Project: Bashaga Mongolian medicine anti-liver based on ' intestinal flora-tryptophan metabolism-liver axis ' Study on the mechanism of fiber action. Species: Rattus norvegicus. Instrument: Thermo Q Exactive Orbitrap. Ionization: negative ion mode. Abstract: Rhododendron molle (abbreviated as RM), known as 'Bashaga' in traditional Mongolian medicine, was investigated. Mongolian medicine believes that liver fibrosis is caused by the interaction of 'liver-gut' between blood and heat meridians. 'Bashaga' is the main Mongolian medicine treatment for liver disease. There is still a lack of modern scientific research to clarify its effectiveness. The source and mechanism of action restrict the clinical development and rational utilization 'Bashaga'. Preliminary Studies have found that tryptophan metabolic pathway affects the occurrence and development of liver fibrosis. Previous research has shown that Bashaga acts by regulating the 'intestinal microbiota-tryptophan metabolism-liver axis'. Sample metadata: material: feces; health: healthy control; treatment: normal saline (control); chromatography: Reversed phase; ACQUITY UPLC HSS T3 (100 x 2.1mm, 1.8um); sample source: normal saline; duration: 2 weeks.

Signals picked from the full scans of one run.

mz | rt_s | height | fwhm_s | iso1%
245.0123 | 149 | 1.4e5 | 16 | -
195.0327 | 149 | 1.4e5 | 12 | -
249.0075 | 149 | 1.4e5 | 13 | -
227.0228 | 149 | 1.3e5 | 8 | -
313.1406 | 149 | 1.3e5 | 12 | -
427.1458 | 149 | 1.3e5 | 12 | -
191.0555 | 149 | 1.3e5 | 12 | -
191.0190 | 149 | 1.3e5 | 10 | -
336.0763 | 149 | 1.2e5 | 14 | -
173.0923 | 149 | 1.2e5 | 13 | -
333.1309 | 149 | 1.2e5 | 13 | -
359.0305 | 149 | 1.2e5 | 8 | -
246.0619 | 149 | 1.2e5 | 12 | -
177.0761 | 149 | 1.1e5 | 10 | -
164.0345 | 149 | 1.1e5 | 10 | -
347.0556 | 149 | 1.1e5 | 10 | -
284.1257 | 149 | 1.1e5 | 13 | -
287.1252 | 149 | 1.1e5 | 14 | -
225.0436 | 149 | 1.1e5 | 16 | -
325.1143 | 149 | 1.1e5 | 10 | -
263.0233 | 149 | 1.0e5 | 23 | -
233.0665 | 149 | 9.7e4 | 13 | -
189.0398 | 149 | 9.1e4 | 19 | -
332.1465 | 149 | 9.0e4 | 13 | -
243.1349 | 149 | 9.0e4 | 13 | -
294.0293 | 149 | 9.0e4 | 8 | -
239.0230 | 149 | 8.7e4 | 8 | -
328.1516 | 149 | 8.6e4 | 15 | -
234.9916 | 149 | 8.5e4 | 8 | -
314.1360 | 149 | 8.5e4 | 18 | -
242.1145 | 149 | 8.0e4 | 12 | -
219.0507 | 149 | 7.4e4 | 10 | -
292.0500 | 149 | 7.3e4 | 23 | -
331.1151 | 149 | 7.2e4 | 13 | -
318.0837 | 149 | 7.2e4 | 14 | -
309.0288 | 149 | 7.0e4 | 8 | -
259.0463 | 149 | 6.8e4 | 19 | -
281.1144 | 149 | 6.7e4 | 34 | -
485.1507 | 149 | 6.6e4 | 8 | -
248.0776 | 149 | 6.2e4 | 6 | -
132.8991 | 149 | 5.7e4 | 52 | -
393.0979 | 149 | 5.1e4 | 21 | -
312.0948 | 149 | 5.0e4 | 14 | -
286.1046 | 149 | 4.9e4 | 8 | -
204.0872 | 151 | 3.3e5 | 10 | -
601.1622 | 151 | 3.0e5 | 8 | 28
248.0234 | 151 | 2.5e5 | 13 | -
677.1772 | 151 | 2.5e5 | 8 | -
232.0824 | 151 | 2.4e5 | 18 | -
302.1359 | 151 | 2.3e5 | 15 | -
273.0732 | 151 | 2.3e5 | 10 | -
218.0666 | 151 | 2.2e5 | 10 | -
203.0556 | 151 | 2.1e5 | 13 | -
206.0565 | 151 | 2.1e5 | 6 | -
306.1198 | 151 | 2.1e5 | 8 | -
266.0897 | 151 | 2.1e5 | 10 | -
839.2304 | 151 | 2.0e5 | 8 | -
515.1255 | 151 | 2.0e5 | 8 | -
363.1127 | 151 | 2.0e5 | 6 | -
316.1514 | 151 | 1.8e5 | 19 | -
175.0241 | 151 | 1.8e5 | 8 | -
278.0342 | 151 | 1.7e5 | 17 | -
194.0817 | 151 | 1.6e5 | 8 | -
258.0620 | 151 | 1.6e5 | 11 | -
275.0786 | 151 | 1.5e5 | 8 | -
340.1514 | 151 | 1.5e5 | 8 | -
282.0846 | 151 | 1.4e5 | 10 | -
529.1415 | 151 | 1.4e5 | 8 | -
253.0389 | 151 | 1.4e5 | 16 | -
346.1620 | 151 | 1.4e5 | 13 | -
240.0989 | 151 | 1.3e5 | 10 | -
265.0390 | 151 | 1.3e5 | 23 | -
215.0558 | 151 | 1.2e5 | 10 | -
432.1747 | 151 | 1.2e5 | 6 | -
212.0560 | 151 | 1.2e5 | 27 | -
274.1413 | 151 | 1.1e5 | 10 | -
210.0880 | 151 | 1.1e5 | 8 | -
321.0759 | 151 | 1.1e5 | 13 | -
333.0291 | 151 | 1.1e5 | 27 | -
319.0969 | 151 | 1.1e5 | 13 | -
201.0875 | 151 | 1.1e5 | 8 | -
285.1095 | 151 | 1.0e5 | 25 | -
231.0985 | 151 | 9.2e4 | 10 | -
308.0450 | 151 | 9.1e4 | 15 | -
323.0998 | 151 | 9.1e4 | 10 | -
373.1729 | 151 | 9.0e4 | 17 | -
283.0497 | 151 | 8.9e4 | 13 | -
217.0351 | 151 | 8.6e4 | 8 | -
225.0513 | 151 | 8.2e4 | 10 | -
208.0611 | 151 | 8.2e4 | 11 | -
245.0668 | 151 | 8.2e4 | 21 | -
322.0604 | 151 | 8.0e4 | 17 | -
210.0768 | 151 | 7.6e4 | 30 | -
235.0823 | 151 | 7.2e4 | 13 | -
315.1201 | 151 | 7.1e4 | 25 | -
261.0620 | 151 | 6.9e4 | 21 | -
214.0354 | 151 | 6.9e4 | 15 | -
276.0551 | 151 | 6.7e4 | 32 | -
259.0938 | 151 | 6.5e4 | 17 | -
344.1466 | 151 | 5.9e4 | 13 | -
280.0499 | 151 | 5.6e4 | 8 | -
317.0992 | 151 | 5.5e4 | 10 | -
108.0443 | 153 | 3.3e5 | 13 | -
221.0122 | 153 | 3.3e5 | 10 | -
492.1839 | 153 | 2.3e5 | 8 | -
335.0651 | 153 | 2.1e5 | 6 | -
205.0713 | 153 | 2.0e5 | 11 | -
174.0764 | 153 | 1.9e5 | 13 | -
276.0183 | 153 | 1.9e5 | 15 | -
250.0392 | 153 | 1.6e5 | 15 | -
215.1034 | 153 | 1.6e5 | 15 | -
209.0122 | 153 | 1.6e5 | 10 | -
207.0770 | 153 | 1.5e5 | 8 | -
247.0823 | 153 | 1.2e5 | 15 | -
293.0340 | 153 | 9.3e4 | 17 | -
239.0595 | 153 | 8.6e4 | 25 | -
136.0393 | 153 | 8.6e4 | 17 | -
304.1045 | 153 | 8.4e4 | 17 | -
283.1302 | 153 | 8.4e4 | 15 | -
130.0499 | 153 | 8.2e4 | 13 | -
299.0887 | 153 | 7.8e4 | 13 | -
293.1246 | 153 | 7.5e4 | 8 | -
345.1305 | 153 | 6.6e4 | 19 | -
185.0449 | 153 | 6.6e4 | 28 | -
313.1047 | 153 | 6.2e4 | 19 | -
374.1571 | 153 | 6.1e4 | 10 | -
306.0290 | 153 | 5.7e4 | 15 | -
297.1457 | 153 | 5.7e4 | 17 | -
377.1025 | 153 | 5.7e4 | 11 | -
359.1576 | 153 | 5.6e4 | 13 | -
125.0233 | 153 | 5.5e4 | 13 | -
307.0497 | 153 | 5.3e4 | 28 | -
140.0343 | 153 | 5.1e4 | 19 | -
303.1199 | 155 | 3.1e5 | 18 | -
262.0393 | 155 | 3.1e5 | 13 | -
273.1095 | 155 | 2.6e5 | 11 | -
264.9686 | 155 | 2.4e5 | 11 | -
417.0973 | 155 | 2.1e5 | 8 | -
255.0987 | 155 | 2.0e5 | 11 | -
281.9714 | 155 | 1.9e5 | 11 | -
214.0717 | 155 | 1.6e5 | 21 | -
262.0932 | 155 | 1.5e5 | 16 | -
330.1672 | 155 | 1.4e5 | 13 | -
257.0781 | 155 | 1.3e5 | 19 | -
295.0496 | 155 | 1.2e5 | 17 | -
321.1557 | 155 | 1.2e5 | 19 | -
237.0438 | 155 | 1.2e5 | 32 | -
339.0761 | 155 | 1.1e5 | 15 | -
306.0655 | 155 | 9.2e4 | 17 | -
289.0867 | 155 | 9.1e4 | 15 | -
326.1358 | 155 | 8.4e4 | 17 | -
267.0988 | 155 | 7.8e4 | 30 | -
288.0729 | 155 | 7.7e4 | 13 | -
248.1141 | 155 | 7.4e4 | 8 | -
125.0345 | 155 | 7.3e4 | 8 | -
276.0730 | 155 | 6.8e4 | 21 | -
305.0340 | 155 | 6.3e4 | 11 | -
323.1712 | 155 | 6.2e4 | 8 | -
289.1042 | 155 | 6.2e4 | 15 | -
260.0237 | 155 | 5.6e4 | 17 | -
314.0886 | 155 | 5.5e4 | 13 | -
237.0622 | 155 | 4.9e4 | 13 | -
233.0124 | 158 | 2.8e5 | 11 | -
215.1398 | 158 | 2.2e5 | 8 | -
220.0282 | 158 | 2.2e5 | 21 | -
145.0497 | 158 | 1.6e5 | 17 | -
235.1186 | 158 | 1.6e5 | 11 | -
211.0720 | 158 | 1.4e5 | 17 | -
264.0551 | 158 | 1.3e5 | 15 | -
317.1355 | 158 | 1.0e5 | 19 | -
229.0351 | 158 | 1.0e5 | 15 | -
276.1091 | 158 | 9.5e4 | 21 | -
415.1724 | 158 | 9.4e4 | 19 | -
387.1418 | 158 | 8.5e4 | 13 | -
270.0621 | 158 | 8.1e4 | 19 | -
347.1462 | 158 | 8.0e4 | 21 | -
316.1879 | 158 | 7.6e4 | 13 | -
239.0673 | 158 | 7.4e4 | 19 | -
286.1775 | 158 | 6.8e4 | 11 | -
155.0341 | 158 | 6.7e4 | 23 | -
360.1778 | 158 | 5.6e4 | 11 | -
287.0887 | 160 | 3.0e5 | 11 | -
344.1828 | 160 | 1.7e5 | 15 | -
242.0670 | 160 | 1.6e5 | 19 | -
219.0871 | 160 | 1.1e5 | 15 | -
288.0551 | 160 | 1.0e5 | 15 | -
239.0362 | 160 | 9.3e4 | 8 | -
191.0919 | 160 | 8.8e4 | 15 | -
256.0828 | 160 | 8.6e4 | 32 | -
221.0488 | 160 | 8.3e4 | 28 | -
201.0400 | 160 | 8.0e4 | 19 | -
179.0377 | 160 | 7.4e4 | 8 | -
183.0656 | 160 | 5.6e4 | 30 | -
401.1028 | 160 | 4.5e4 | 11 | -
316.0133 | 160 | 4.5e4 | 11 | -
188.0922 | 162 | 3.1e5 | 17 | -
271.0939 | 162 | 2.2e5 | 11 | -
334.1412 | 162 | 2.2e5 | 8 | -
295.0859 | 162 | 2.2e5 | 13 | -
358.1988 | 162 | 2.1e5 | 15 | -
230.1032 | 162 | 1.7e5 | 13 | -
284.0600 | 162 | 1.5e5 | 17 | -
226.0718 | 162 | 1.5e5 | 23 | -
243.0509 | 162 | 1.5e5 | 13 | -
228.0511 | 162 | 1.4e5 | 21 | -
244.0826 | 162 | 1.3e5 | 23 | -
171.0655 | 162 | 1.3e5 | 13 | -
293.1147 | 162 | 1.2e5 | 11 | -
265.0832 | 162 | 1.0e5 | 8 | -
223.0646 | 162 | 9.7e4 | 13 | -
216.0128 | 162 | 9.7e4 | 38 | -
329.1358 | 162 | 9.7e4 | 21 | -
244.1191 | 162 | 9.4e4 | 38 | -
225.0879 | 162 | 8.7e4 | 34 | -
320.0895 | 162 | 7.9e4 | 8 | -
328.0522 | 162 | 7.2e4 | 23 | -
199.0607 | 162 | 6.8e4 | 36 | -
229.1192 | 162 | 6.6e4 | 15 | -
317.0812 | 162 | 6.3e4 | 11 | -
337.0601 | 162 | 6.2e4 | 13 | -
288.1092 | 162 | 5.3e4 | 13 | -
279.1355 | 162 | 4.8e4 | 8 | -
295.1300 | 162 | 4.7e4 | 28 | -
342.1670 | 162 | 4.5e4 | 26 | -
362.8756 | 162 | 4.3e4 | 28 | -
263.0777 | 162 | 4.1e4 | 11 | -
258.0985 | 164 | 3.9e5 | 11 | -
230.9599 | 164 | 3.7e5 | 8 | -
215.0017 | 164 | 3.5e5 | 8 | -
164.0709 | 164 | 2.3e5 | 8 | -
258.1461 | 164 | 2.2e5 | 13 | -
299.1250 | 164 | 2.1e5 | 13 | -
325.9612 | 164 | 2.1e5 | 17 | -
244.1304 | 164 | 2.0e5 | 11 | -
217.1190 | 164 | 2.0e5 | 11 | -
178.0503 | 164 | 1.7e5 | 13 | -
289.0502 | 164 | 1.7e5 | 11 | -
251.0598 | 164 | 1.5e5 | 21 | -
193.0170 | 164 | 1.2e5 | 25 | -
308.0801 | 164 | 1.2e5 | 21 | -
213.0877 | 164 | 1.2e5 | 15 | -
150.0551 | 164 | 1.1e5 | 19 | -
255.0544 | 164 | 1.1e5 | 13 | -
752.2729 | 164 | 9.9e4 | 8 | -
143.0340 | 164 | 9.5e4 | 11 | -
229.0828 | 164 | 9.4e4 | 25 | -
218.0126 | 164 | 9.3e4 | 21 | -
353.1364 | 164 | 9.0e4 | 11 | -
319.0495 | 164 | 8.1e4 | 15 | -
270.0082 | 164 | 8.0e4 | 8 | -
286.0933 | 164 | 7.8e4 | 23 | -
290.1247 | 164 | 7.6e4 | 11 | -
253.1195 | 164 | 7.4e4 | 28 | -
312.1202 | 164 | 7.4e4 | 19 | -
277.0389 | 164 | 6.8e4 | 42 | -
375.0757 | 164 | 6.3e4 | 15 | -
182.0816 | 164 | 6.1e4 | 32 | -
645.1128 | 164 | 5.8e4 | 8 | -
309.0654 | 164 | 5.8e4 | 17 | -
270.0987 | 164 | 5.6e4 | 21 | -
305.1608 | 166 | 4.2e5 | 19 | 16
187.1082 | 166 | 3.8e5 | 8 | -
201.1240 | 166 | 3.2e5 | 8 | -
173.0448 | 166 | 2.6e5 | 19 | -
231.1348 | 166 | 2.5e5 | 11 | -
299.0809 | 166 | 2.5e5 | 11 | -
269.1146 | 166 | 2.2e5 | 13 | -
139.0391 | 166 | 1.8e5 | 11 | -
305.0703 | 166 | 1.8e5 | 21 | -
161.0811 | 166 | 1.8e5 | 13 | -
307.1764 | 166 | 1.5e5 | 11 | -
230.0127 | 166 | 1.3e5 | 13 | -
315.0656 | 166 | 1.2e5 | 19 | -
158.0814 | 166 | 1.2e5 | 13 | -
431.0946 | 166 | 1.2e5 | 11 | -
314.1249 | 166 | 9.1e4 | 11 | -
217.0714 | 166 | 8.7e4 | 23 | -
341.1357 | 166 | 8.0e4 | 13 | -
369.1314 | 166 | 7.6e4 | 21 | -
205.1078 | 166 | 7.5e4 | 11 | -
263.1502 | 166 | 7.5e4 | 8 | -
363.0760 | 166 | 7.3e4 | 15 | -
331.0132 | 166 | 7.3e4 | 11 | -
291.0546 | 166 | 6.9e4 | 13 | -
297.1095 | 166 | 6.1e4 | 21 | -
367.1065 | 166 | 5.7e4 | 19 | -
272.1144 | 166 | 5.1e4 | 19 | -
255.0624 | 166 | 4.5e4 | 17 | -
199.8505 | 166 | 3.3e4 | 19 | -
275.1139 | 168 | 4.3e5 | 17 | 12
368.0991 | 168 | 4.1e5 | 13 | -
273.1347 | 168 | 3.7e5 | 8 | -
219.1235 | 168 | 3.2e5 | 15 | -
215.0380 | 168 | 3.1e5 | 6 | -
227.1399 | 168 | 2.8e5 | 8 | -
214.1081 | 168 | 2.6e5 | 13 | -
302.1724 | 168 | 2.3e5 | 8 | -
200.0924 | 168 | 2.1e5 | 15 | -
273.0983 | 168 | 1.9e5 | 15 | -
279.0546 | 168 | 1.7e5 | 28 | -
277.1294 | 168 | 1.5e5 | 17 | -
187.0969 | 168 | 1.3e5 | 15 | -
202.1080 | 168 | 1.3e5 | 13 | -
229.0174 | 168 | 1.2e5 | 13 | -
249.0440 | 168 | 1.1e5 | 21 | -
288.1568 | 168 | 1.1e5 | 23 | -
319.1401 | 168 | 1.1e5 | 15 | -
272.1618 | 168 | 1.1e5 | 13 | -
351.1114 | 168 | 9.8e4 | 15 | -
317.1249 | 168 | 9.6e4 | 15 | -
338.0888 | 168 | 9.6e4 | 15 | -
387.1887 | 168 | 9.4e4 | 11 | -
197.0450 | 168 | 9.0e4 | 30 | -
280.0828 | 168 | 7.7e4 | 13 | -
261.0440 | 168 | 6.5e4 | 21 | -
312.1094 | 168 | 6.4e4 | 11 | -
268.0831 | 168 | 6.1e4 | 13 | -
255.9922 | 168 | 5.8e4 | 17 | -
213.0402 | 168 | 5.4e4 | 15 | -
219.0329 | 168 | 4.7e4 | 15 | -
252.0877 | 168 | 4.4e4 | 23 | -
179.9356 | 168 | 4.2e4 | 21 | -
305.9712 | 170 | 3.3e5 | 6 | -
261.0076 | 170 | 2.4e5 | 8 | -
193.0976 | 170 | 2.2e5 | 9 | -
349.1300 | 170 | 2.0e5 | 9 | -
343.0607 | 170 | 1.9e5 | 9 | -
265.0753 | 170 | 1.9e5 | 15 | -
154.0501 | 170 | 1.7e5 | 11 | -
240.0512 | 170 | 1.7e5 | 11 | -
395.1712 | 170 | 1.7e5 | 9 | -
201.0223 | 170 | 1.6e5 | 11 | -
205.0614 | 170 | 1.6e5 | 9 | -
293.1510 | 170 | 1.5e5 | 13 | -
269.0780 | 170 | 1.3e5 | 13 | -
224.0562 | 170 | 9.7e4 | 34 | -
317.0337 | 170 | 8.8e4 | 13 | -
222.0768 | 170 | 8.4e4 | 13 | -
246.0442 | 170 | 8.1e4 | 15 | -
285.1458 | 170 | 7.0e4 | 11 | -
355.1988 | 170 | 6.7e4 | 8 | -
443.2285 | 170 | 6.3e4 | 21 | -
236.0560 | 170 | 6.2e4 | 21 | -
308.1255 | 170 | 5.6e4 | 17 | -
347.1717 | 170 | 5.4e4 | 9 | -
322.1410 | 170 | 5.3e4 | 11 | -
284.1142 | 172 | 4.1e5 | 9 | -
267.0911 | 172 | 4.0e5 | 9 | -
285.0553 | 172 | 3.0e5 | 9 | -
228.0334 | 172 | 2.9e5 | 9 | -
293.0704 | 172 | 1.9e5 | 15 | -
321.0651 | 172 | 1.9e5 | 17 | -
323.0808 | 172 | 1.8e5 | 21 | -
311.1251 | 172 | 1.8e5 | 13 | -
166.0502 | 172 | 1.5e5 | 21 | -
229.0715 | 172 | 1.2e5 | 23 | -
235.1088 | 172 | 1.1e5 | 6 | -
228.0874 | 172 | 8.9e4 | 36 | -
393.1205 | 172 | 8.8e4 | 9 | -
242.1034 | 172 | 8.8e4 | 26 | -
284.1618 | 172 | 6.9e4 | 13 | -
310.0934 | 172 | 6.6e4 | 13 | -
292.0827 | 172 | 6.3e4 | 11 | -
287.0597 | 172 | 6.1e4 | 36 | -
290.0707 | 172 | 5.9e4 | 15 | -
356.1829 | 172 | 5.4e4 | 13 | -
163.9280 | 172 | 4.0e4 | 11 | -
314.1725 | 172 | 4.0e4 | 15 | -
265.0563 | 172 | 3.8e4 | 11 | -
383.0921 | 175 | 3.9e5 | 13 | 20
254.0671 | 175 | 3.2e5 | 11 | -
297.0662 | 175 | 2.3e5 | 9 | -
216.0874 | 175 | 2.2e5 | 17 | -
283.0937 | 175 | 1.8e5 | 9 | -
198.0767 | 175 | 1.8e5 | 23 | -
365.1365 | 175 | 1.6e5 | 13 | -
179.0342 | 175 | 1.6e5 | 11 | -
174.0223 | 175 | 1.4e5 | 6 | -
215.0493 | 175 | 1.3e5 | 11 | -
225.0765 | 175 | 1.2e5 | 15 | -
282.0443 | 175 | 1.2e5 | 6 | -
210.0404 | 175 | 1.2e5 | 11 | -
519.1443 | 175 | 1.0e5 | 15 | -
326.2087 | 175 | 1.0e5 | 9 | -
309.1458 | 175 | 9.4e4 | 15 | -
243.0620 | 175 | 9.1e4 | 21 | -
352.1041 | 175 | 8.8e4 | 11 | -
361.1619 | 175 | 8.5e4 | 11 | -
268.0286 | 175 | 8.4e4 | 17 | -
181.0711 | 175 | 7.6e4 | 36 | -
153.0182 | 175 | 7.5e4 | 17 | -
303.1354 | 175 | 7.4e4 | 9 | -
132.8668 | 175 | 7.2e4 | 21 | -
258.0442 | 175 | 6.9e4 | 11 | -
185.0813 | 175 | 6.7e4 | 13 | -
195.8104 | 175 | 6.6e4 | 13 | -
212.0924 | 175 | 6.5e4 | 32 | -
113.9251 | 175 | 5.8e4 | 19 | -
237.0613 | 175 | 5.3e4 | 13 | -
146.9603 | 175 | 5.2e4 | 21 | -
